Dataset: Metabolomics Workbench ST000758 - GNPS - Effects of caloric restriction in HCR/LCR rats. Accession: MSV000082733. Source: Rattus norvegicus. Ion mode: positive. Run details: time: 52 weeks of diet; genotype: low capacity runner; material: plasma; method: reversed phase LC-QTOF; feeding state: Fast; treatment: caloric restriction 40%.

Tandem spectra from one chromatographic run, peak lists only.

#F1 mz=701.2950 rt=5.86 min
#ProductMz	Abund
184.0725	9999
666.5228	4614
383.3329	3216
369.3500	2321
339.2897	1335
370.3551	1116
383.3202	946
369.3758	836
683.5383	758
187.0914	595

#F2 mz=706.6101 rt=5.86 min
#ProductMz	Abund
184.0739	9999
185.0770	4290
186.0783	3362
187.0809	563
688.5724	474
704.3180	285
703.5757	247
124.9997	240

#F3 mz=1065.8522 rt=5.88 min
#ProductMz	Abund
703.5774	9999
1065.8489	8754
725.5549	5190
184.0740	1256
704.5786	1211
666.4890	1155
714.5601	514
726.5641	398
542.4808	306
542.5057	240

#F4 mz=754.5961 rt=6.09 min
#ProductMz	Abund
367.3360	9999
695.4605	6486
571.4695	4653
369.3530	2644
549.4898	2143
719.5530	1168
701.5477	1058
565.5223	1005
146.9811	984
383.3294	788

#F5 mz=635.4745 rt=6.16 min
#ProductMz	Abund
635.4686	9999
369.3509	6435
370.3582	3401
600.4673	852
617.4691	816
600.4962	568
267.1224	559
147.1186	506
161.1339	270
175.1496	256

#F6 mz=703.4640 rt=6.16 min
#ProductMz	Abund
184.0729	9999
668.5276	656
685.5752	535
370.3496	341
685.5343	298
369.3486	219
502.5061	208
650.5250	192
86.1017	174
385.3295	156

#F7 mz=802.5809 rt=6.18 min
#ProductMz	Abund
802.5861	9999
369.3521	2788
782.5688	1261
184.0724	1182
784.5862	878
767.5637	579
363.1785	282
744.5515	259
399.1990	241
381.1918	227

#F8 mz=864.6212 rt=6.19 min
#ProductMz	Abund
806.5692	9999
864.6234	2861
184.0733	1039
846.6394	385

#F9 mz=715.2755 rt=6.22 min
#ProductMz	Abund
369.3522	9999
383.3281	7253
184.0751	3410
368.3415	2962
347.1921	2466
370.3503	2376
367.3325	1605
398.3934	704
147.1173	642
329.1569	640

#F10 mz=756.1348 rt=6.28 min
#ProductMz	Abund
184.0713	9999
369.3562	9378
367.3384	4374
368.3432	3914
370.3549	3056
719.5724	2369
371.3538	1702
185.0795	1602
703.5461	1171
86.0965	546

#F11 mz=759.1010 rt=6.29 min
#ProductMz	Abund
184.0729	9999
185.0754	1162
125.0000	832
756.1344	526
86.0979	385
757.1348	374
496.3392	266
184.9615	172
166.0619	130
502.3262	122

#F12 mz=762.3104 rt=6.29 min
#ProductMz	Abund
184.0731	9999
185.0747	4313
186.0773	3987
758.5685	2638
748.5807	1767
759.5714	1540
187.0808	897
749.5967	350

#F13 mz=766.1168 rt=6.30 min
#ProductMz	Abund
580.5359	9999
579.5336	4601
581.5413	4509
184.0725	2992
369.3513	1560
758.5620	897
749.5683	329
749.5478	322
748.5419	256
732.5555	253

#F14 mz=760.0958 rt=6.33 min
#ProductMz	Abund
184.0735	9999
185.0765	2525
125.0001	537
757.1317	318
186.0777	311
86.0979	238
758.1341	137

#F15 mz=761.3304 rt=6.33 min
#ProductMz	Abund
184.0734	9999
185.0764	3802
186.0778	2778
758.5649	535
759.1296	491
746.5676	336
187.0800	324

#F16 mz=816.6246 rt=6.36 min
#ProductMz	Abund
758.5684	9999
816.6209	2514
184.0733	1225
808.5853	165

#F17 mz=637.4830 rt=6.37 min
#ProductMz	Abund
369.3555	9999
370.3508	5761
619.4927	4676
283.1799	3648
175.1490	2486
147.1156	2454
369.3394	1943
367.3441	1662
620.5272	1440
269.0936	1423

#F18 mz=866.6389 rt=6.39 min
#ProductMz	Abund
808.5842	9999
866.6428	3776
184.0736	1098
848.6549	724
682.4193	111
831.6340	103

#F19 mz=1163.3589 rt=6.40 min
#ProductMz	Abund
784.5842	9999
758.5681	6352
1163.3462	3432
785.5916	2384
759.5714	1786
184.0732	1081
808.5830	889
786.6018	828
783.5817	798
782.5577	724

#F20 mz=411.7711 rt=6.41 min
#ProductMz	Abund
319.1953	9999
411.7701	3725
321.2126	2081
337.2059	1601
339.2229	626
344.1994	525
124.9979	488
318.1682	303
163.0168	246
320.1929	243

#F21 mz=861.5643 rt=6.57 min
#ProductMz	Abund
799.5159	9999
219.1738	8050
184.0730	4631
774.5914	2354
743.4501	1889
564.3458	1796
581.3549	1033
688.4017	1026
742.4517	985
782.5098	876

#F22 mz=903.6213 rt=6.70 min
#ProductMz	Abund
843.5771	9999
903.6345	9521
859.5864	2966
861.5926	2956
219.1741	2403
631.3289	2040
817.5440	1944
524.2742	1587
743.4415	1263
687.3867	1225

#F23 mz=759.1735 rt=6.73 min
#ProductMz	Abund
184.0723	9999
185.0762	1244
370.3520	415
391.2048	286
371.3557	242
369.3456	217
369.3582	194
757.5673	191

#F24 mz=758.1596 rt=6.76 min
#ProductMz	Abund
184.0733	9999
370.3552	2538
369.3513	1848
704.5723	521
371.3577	465
335.2210	226
686.5566	209
604.4763	203
124.9995	202
336.2223	171

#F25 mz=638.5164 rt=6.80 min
#ProductMz	Abund
638.5148	9999
621.3101	4516
369.3509	2761
509.1809	1152
578.4524	1014
565.2456	629
620.5090	377
453.1236	316
210.1104	278
397.3848	243

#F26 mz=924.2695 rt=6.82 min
#ProductMz	Abund
924.2678	9999
371.1027	2112
355.0705	2108
429.0884	1805
445.1203	1360
889.2354	1249
341.0178	611
281.0519	456
519.1365	371
834.5965	350

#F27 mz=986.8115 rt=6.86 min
#ProductMz	Abund
369.3512	9999
502.4236	2186
986.7974	1814
485.3987	723
933.7083	464
786.6081	180
915.6836	173
368.1719	123
951.6885	105

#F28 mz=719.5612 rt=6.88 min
#ProductMz	Abund
369.3517	9999
184.0726	5727
683.5393	1568
383.3311	1370
333.2065	1359
351.2131	1103
185.0762	902
701.5402	549
315.1972	514
701.5679	461

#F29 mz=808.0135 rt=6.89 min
#ProductMz	Abund
787.6042	9999
786.6005	8852
184.0737	4624
788.6080	3054
185.0763	612
625.5176	159
749.5070	159

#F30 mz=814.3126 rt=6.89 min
#ProductMz	Abund
184.0733	9999
185.0762	3288
186.0777	2524
810.5992	2524
758.5652	876
187.0802	626
369.3507	479
812.0284	327
811.6072	309
